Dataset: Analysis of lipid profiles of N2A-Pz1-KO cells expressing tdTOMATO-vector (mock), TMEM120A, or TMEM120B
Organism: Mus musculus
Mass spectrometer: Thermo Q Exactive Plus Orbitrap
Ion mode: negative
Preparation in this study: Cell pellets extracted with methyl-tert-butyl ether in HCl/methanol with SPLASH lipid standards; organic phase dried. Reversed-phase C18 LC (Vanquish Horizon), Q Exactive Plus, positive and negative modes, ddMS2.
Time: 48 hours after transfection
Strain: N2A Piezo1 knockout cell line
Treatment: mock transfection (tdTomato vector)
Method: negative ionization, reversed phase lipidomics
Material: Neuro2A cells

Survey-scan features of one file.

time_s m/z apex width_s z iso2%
838 599.5196 1.0e5 7 - -
838 389.2890 9.7e4 4 - -
838 952.6301 8.4e4 10 - -
839 529.4468 1.9e5 11 1 -
839 923.2847 1.8e5 7 - -
839 891.5954 7.4e4 3 - -
839 454.2962 6.3e4 5 - -
839 417.3222 5.6e4 5 - -
839 922.6417 5.5e4 4 - -
839 867.6342 2.4e5 10 1 -
839 780.5552 2.4e5 8 1 -
839 919.6295 2.0e5 14 - -
839 645.5573 1.4e5 9 - -
839 269.2122 1.3e5 8 - -
839 1142.5550 1.1e5 7 - -
839 898.2983 8.4e4 9 - -
839 899.6497 8.1e4 6 - -
839 1028.8660 8.1e4 6 - -
839 667.5154 6.6e4 4 - -
839 312.2985 5.8e4 3 - -
840 912.6339 2.5e5 13 1 -
840 594.9630 7.4e4 3 - -
840 1112.9599 7.4e4 8 1 -
840 914.6133 6.9e4 12 - -
840 888.5719 5.5e4 4 - -
840 882.6256 1.7e5 9 1 -
840 730.5758 1.6e5 8 - -
840 633.6192 1.1e5 11 - -
840 832.3249 9.7e4 9 - -
840 1191.7822 9.2e4 19 - -
840 968.1895 7.5e4 4 - -
840 211.1340 6.1e4 13 - -
841 814.6433 2.2e5 11 - -
841 784.5495 1.7e5 12 1 -
841 764.5629 5.9e4 13 - -
841 367.1344 4.9e4 4 - -
841 902.6136 2.0e5 10 1 -
841 527.4465 1.8e5 11 - -
841 623.4895 1.4e5 11 1 -
841 499.3638 1.3e5 12 - -
